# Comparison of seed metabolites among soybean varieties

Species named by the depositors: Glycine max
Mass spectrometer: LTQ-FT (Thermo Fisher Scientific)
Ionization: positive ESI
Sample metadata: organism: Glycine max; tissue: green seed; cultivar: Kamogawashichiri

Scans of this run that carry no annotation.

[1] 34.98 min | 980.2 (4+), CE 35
- large, >10%: 1216.4 1274.4 934.2 1217.2 1206.7 1154.8 955.8 929.7 1207.5 951.5 956.7 1215.6 1154.0 930.8 927.1 1275.6 1182.7 1170.5 936.9 957.6 1201.5 1265.4

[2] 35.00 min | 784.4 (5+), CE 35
- large, >10%: 956.4 955.6 944.1
- small, <10%: 765.3 952.7 918.9 764.6 948.9 919.7 951.2

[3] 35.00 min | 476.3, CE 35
- large, >10%: 335.3 336.3
- small, <10%: 458.2

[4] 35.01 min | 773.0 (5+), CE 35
- large, >10%: 941.7 942.4 929.7
- small, <10%: 938.1 753.7 923.7 930.4 935.1 905.7 937.1

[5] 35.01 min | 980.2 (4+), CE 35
- large, >10%: 1216.6 1274.6 956.0 934.2 1215.8 1206.9 1273.7 957.5 934.9 951.4 1268.8 1217.5 927.5 952.3 929.6 1153.9 1207.7 948.8 962.1 922.7 1210.2 1154.5

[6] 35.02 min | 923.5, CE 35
- large, >10%: 423.3 581.4 725.2 567.0 405.5 599.5 743.1
- small, <10%: 365.3 441.3 424.4 549.2 584.8 582.4 726.2 419.5

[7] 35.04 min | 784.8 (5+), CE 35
- large, >10%: 956.5 955.8 943.8 944.6 765.0
- small, <10%: 919.2 952.5 949.0 951.2 938.5 909.3 939.4 937.8

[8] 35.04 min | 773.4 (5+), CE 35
- large, >10%: 942.0 941.3 929.6 930.3
- small, <10%: 753.7 905.1 934.7 938.1 939.1 924.1

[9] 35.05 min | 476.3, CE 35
- large, >10%: 335.3 336.3
- small, <10%: 458.2

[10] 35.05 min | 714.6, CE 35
- large, >10%: 696.4 534.4 573.5
- small, <10%: 574.5

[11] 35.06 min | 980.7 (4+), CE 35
- large, >10%: 1274.7 1216.6 1215.9 1207.3 934.9 934.1 1154.1 1273.8 956.1 1225.3 1217.4 1206.4 909.2 956.7 930.5 961.8 951.4 944.0 929.6 1201.5 1268.0 1210.8

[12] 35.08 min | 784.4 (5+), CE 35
- large, >10%: 956.2 943.9
- small, <10%: 944.6 955.5 764.7 765.3 952.5 938.2 919.6 931.4

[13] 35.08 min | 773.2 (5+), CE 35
- large, >10%: 942.0 941.4 929.5 930.2
- small, <10%: 753.5 905.1 938.4 923.9 937.7 920.5 943.0 754.1 936.8 935.4 934.4 895.2 924.9

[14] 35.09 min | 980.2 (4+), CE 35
- large, >10%: 1215.9 1274.2 955.8 934.1 1217.0 951.9 934.9 1207.6 1206.7 930.3 1201.5 1153.9 1264.6 1210.6 929.5 1269.1 909.2 1268.1 957.8 1183.0 964.6 954.5

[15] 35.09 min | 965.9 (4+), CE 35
- large, >10%: 1216.0 920.1 1255.3 941.4 1217.0 950.9 904.8 1201.1 1207.4 942.2 1206.5 912.8 1154.3 1202.1 937.6 1256.3 1249.7 1210.9 916.7 934.9 1173.8 894.9

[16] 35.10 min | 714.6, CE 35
- large, >10%: 696.4 534.5 573.5
- small, <10%: 574.5

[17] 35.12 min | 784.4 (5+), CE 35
- large, >10%: 956.2 944.0
- small, <10%: 765.3 944.8 952.7 919.0 952.1 951.4

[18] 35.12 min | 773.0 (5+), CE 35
- large, >10%: 942.0 929.6 941.2 930.4
- small, <10%: 753.7 905.0 924.4 938.4 934.9 934.0

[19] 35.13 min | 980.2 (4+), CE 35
- large, >10%: 1215.9 1274.3 934.7 1216.7 933.9 955.8 1207.0 956.7 952.3 1201.1 930.1 1154.1 944.1 1258.4 949.1 1183.2 1202.0 951.0 1154.9 927.4 1265.2 1168.1

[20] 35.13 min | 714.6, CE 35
- large, >10%: 696.4 534.4 573.5
- small, <10%: 574.6

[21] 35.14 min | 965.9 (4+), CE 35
- large, >10%: 1216.4 920.1 941.4 1255.0 1215.7 1183.0 1207.1 1201.4 1193.7 1192.7 1155.2 913.0 934.4 1154.1 1250.8 1255.9 930.1 950.6 1212.5 1239.9 1202.2 938.2

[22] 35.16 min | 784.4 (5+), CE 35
- large, >10%: 955.8 956.6 944.1 765.1
- small, <10%: 952.5 949.0 951.5 919.3 905.5 937.5 945.2 912.3

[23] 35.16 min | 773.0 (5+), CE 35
- large, >10%: 942.0 930.1
- small, <10%: 753.7 934.8 938.0 938.9 941.2 905.0 937.1 924.1

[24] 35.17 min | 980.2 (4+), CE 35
- large, >10%: 1216.0 934.1 956.1 1274.0 1216.9 1207.0 1274.9 951.4 935.0 1268.4 957.5 1196.2 932.6 949.6 1263.0 952.2 1201.3 1211.9 962.7 944.0 929.8 1210.4

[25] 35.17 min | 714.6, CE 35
- large, >10%: 696.4 534.4 573.5
- small, <10%: 574.5

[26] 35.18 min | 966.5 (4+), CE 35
- large, >10%: 1216.4 1255.2 941.7 920.1 1215.7 1217.3 950.8 1207.0 919.5 1256.0 1154.2 936.9 1183.3 1250.1 1205.9 920.9 937.8 926.0 942.9 1201.7 1210.6 935.0

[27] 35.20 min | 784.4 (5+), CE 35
- large, >10%: 955.9 956.6 944.0 944.9 952.5
- small, <10%: 938.1 765.4 919.3 764.7 948.9 951.4 949.8 905.3

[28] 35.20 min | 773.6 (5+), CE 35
- large, >10%: 941.9 929.8
- small, <10%: 753.7 941.3 938.1 905.4 923.9 943.1 934.7

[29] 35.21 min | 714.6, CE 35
- large, >10%: 696.4 534.4 573.5
- small, <10%: 574.6

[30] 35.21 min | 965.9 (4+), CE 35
- large, >10%: 1215.9 920.0 1216.9 941.4 950.9 1254.7 904.7 1255.4 1206.5 1183.3 912.6 1234.2 1207.2 915.4 1193.3 1240.6 1154.3 1155.5 1250.3 1201.2 935.5 944.6

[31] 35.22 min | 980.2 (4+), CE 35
- large, >10%: 1216.4 1274.3 934.0 934.9 1217.1 1215.8 955.9 1207.5 1206.7 957.3 944.2 1153.8 930.1 1268.3 1154.8 1273.6 949.5 951.6 1257.8 965.0 1212.6 1182.9

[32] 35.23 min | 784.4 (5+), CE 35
- large, >10%: 956.4 955.6 944.1 765.0
- small, <10%: 952.3 951.4 953.1 944.9 948.8 938.2

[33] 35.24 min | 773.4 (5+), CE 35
- large, >10%: 942.3 941.6 929.6 930.3 938.3 753.7 905.0
- small, <10%: 924.1 935.0 937.3 748.1 934.0 754.5 905.8 918.3 917.0 730.5

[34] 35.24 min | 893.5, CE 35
- large, >10%: 725.1 423.5 581.3 566.9 743.2 405.5 599.4 584.6
- small, <10%: 742.5 441.2 761.0 365.4 585.3 549.4 548.6

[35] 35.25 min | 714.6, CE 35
- large, >10%: 696.4 534.4 573.5
- small, <10%: 574.6

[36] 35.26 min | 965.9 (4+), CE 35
- large, >10%: 1216.2 1255.0 941.4 919.9 951.0 1255.8 1206.7 942.3 937.3 1249.6 1217.0 1183.4 921.0 898.3 1245.5 895.1 1205.4 1154.4 1247.3 1193.0 943.0 1197.0

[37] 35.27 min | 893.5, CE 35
- large, >10%: 725.1 423.4 581.5 567.2 743.0 405.4 585.0 599.4
- small, <10%: 566.5 441.3 760.9 580.9 365.4 549.4 548.8

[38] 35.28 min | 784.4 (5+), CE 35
- large, >10%: 956.4 955.6 944.1 765.2
- small, <10%: 952.3 948.7 919.1 945.0

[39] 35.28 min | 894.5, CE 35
- large, >10%: 725.2 423.3 581.3 743.0 567.1 726.3 424.4 566.5 582.4 405.4 760.8 599.3 585.1
- small, <10%: 568.1 441.2 549.1 744.1 584.4 761.8 365.3

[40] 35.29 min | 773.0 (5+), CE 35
- large, >10%: 941.9 930.2
- small, <10%: 938.3 941.2 929.4 753.4 934.9 905.0 937.3 754.0

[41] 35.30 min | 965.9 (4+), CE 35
- large, >10%: 1216.0 941.5 919.8 1206.5 1255.4 1154.5 1216.7 1184.1 916.7 1182.8 1193.7 1193.0 1249.4 933.9 1187.4 1256.6 1170.3 1217.6 1208.6 1177.1 1155.4 876.6

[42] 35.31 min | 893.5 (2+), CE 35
- large, >10%: 725.1 423.4 581.4 567.2 743.0 405.5 441.3 599.2 584.9
- small, <10%: 742.4 549.1 566.5 760.5 365.4 761.2

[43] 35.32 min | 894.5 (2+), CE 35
- large, >10%: 725.1 423.4 567.0 581.3 742.9 726.2 405.4 424.4 582.4 585.0 760.9 742.3
- small, <10%: 599.3 743.9 568.1 549.1 441.4 365.4 617.2

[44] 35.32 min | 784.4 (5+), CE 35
- large, >10%: 956.5 955.7 944.0 765.0
- small, <10%: 952.5 944.8 949.1 951.4 938.0 919.1 919.8 905.5 939.0

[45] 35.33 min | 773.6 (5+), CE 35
- large, >10%: 942.0 929.6 930.3
- small, <10%: 753.8 938.1 941.2 934.9 905.0 905.8

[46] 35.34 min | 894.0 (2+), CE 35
- large, >10%: 725.1 581.4 423.4 567.1 743.1 405.4 585.1
- small, <10%: 599.4 742.4 441.4 726.2 582.5 424.4 761.1 549.1 365.5

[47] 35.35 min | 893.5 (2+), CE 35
- large, >10%: 423.4 581.4 725.3 567.0 743.0 405.4 724.7 599.2 760.7 584.9
- small, <10%: 441.5 549.2 365.4 566.4

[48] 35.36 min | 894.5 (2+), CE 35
- large, >10%: 725.1 423.4 581.4 743.0 567.1 585.0 726.3 424.5 582.4 405.4
- small, <10%: 599.3 760.9 566.5 441.3 549.0 568.0 744.2 742.3

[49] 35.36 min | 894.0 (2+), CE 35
- large, >10%: 725.1 423.3 581.4 567.0 743.1 584.9 405.4 742.4
- small, <10%: 599.3 761.2 441.3 549.3 582.4 424.5 726.1 566.2 760.4

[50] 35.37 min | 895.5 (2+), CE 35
- large, >10%: 725.1 726.2 423.4 743.0 567.0 581.4 568.1 424.4 582.4 744.0 585.0 760.8 405.4 441.2 566.4 599.2
- small, <10%: 406.6 727.3 761.9 586.0 583.4 549.1

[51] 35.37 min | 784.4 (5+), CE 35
- large, >10%: 955.8 956.6 944.3 952.7
- small, <10%: 943.6 765.1 919.2 948.9 937.9 952.0 909.6 951.1 945.0 765.8 905.5 919.9

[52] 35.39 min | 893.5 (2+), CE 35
- large, >10%: 423.5 725.1 581.3 567.1 742.9 405.3 599.5 441.3
- small, <10%: 585.3 760.9 549.2 365.3 584.6 566.4

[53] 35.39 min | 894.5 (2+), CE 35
- large, >10%: 725.2 423.4 581.4 567.1 743.0 726.3 585.3 405.4 761.0 424.5 599.3 582.5 441.3
- small, <10%: 744.1 549.3 584.6 568.2 365.4 406.5 566.3 600.3

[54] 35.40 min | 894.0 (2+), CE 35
- large, >10%: 725.1 423.3 581.4 567.0 743.2 405.4 585.0 761.0 599.3 742.4
- small, <10%: 441.2 549.2 726.0 424.5 582.4 568.0

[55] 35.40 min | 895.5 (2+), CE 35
- large, >10%: 725.1 726.2 423.3 743.1 567.0 581.4 568.0 582.4 424.5 744.2 585.0 761.0 599.3 586.0 405.4
- small, <10%: 441.2 406.4 761.9 727.3 549.1 600.2 583.5

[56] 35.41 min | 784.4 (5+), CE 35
- large, >10%: 956.2 944.4 943.7 955.5
- small, <10%: 764.9 957.3 951.8 952.5 949.0 938.3 765.8 919.2

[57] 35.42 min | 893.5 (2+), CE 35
- large, >10%: 725.1 581.4 423.5 567.0 743.3 405.5 742.6 599.4 584.8
- small, <10%: 760.9 441.3 365.5 566.4

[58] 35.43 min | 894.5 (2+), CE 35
- large, >10%: 725.1 423.4 581.4 567.1 743.1 726.2 582.4 424.4 585.1 405.4 760.9
- small, <10%: 568.0 566.5 599.3 549.1 441.3 742.4 744.0 724.4 406.5 365.3

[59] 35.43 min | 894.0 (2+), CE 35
- large, >10%: 725.1 423.3 581.3 567.1 743.0 405.4 760.9 584.9
- small, <10%: 599.4 549.2 441.3 726.3 424.5 582.5 365.5 742.1 744.1

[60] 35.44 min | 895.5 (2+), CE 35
- large, >10%: 725.2 726.1 423.3 743.0 567.1 581.4 582.4 424.4 568.1 744.0 584.9 760.9 441.3 599.2 405.4
- small, <10%: 586.1 727.1 406.4 761.9 742.3 550.1 566.5

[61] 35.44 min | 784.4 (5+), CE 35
- large, >10%: 956.1 943.9
- small, <10%: 765.1 944.7 919.2 952.8 949.1

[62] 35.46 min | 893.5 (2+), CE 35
- large, >10%: 725.1 423.4 581.4 566.9 743.0 405.4 584.9 599.3
- small, <10%: 760.9 441.3 549.5 365.4 617.2

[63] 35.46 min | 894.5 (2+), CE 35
- large, >10%: 725.2 423.4 581.3 743.0 567.0 585.0 726.2 405.4 424.4 761.0 582.5
- small, <10%: 599.3 566.4 744.2 441.4 742.2 568.1 549.1 365.4 406.5 617.2 600.4
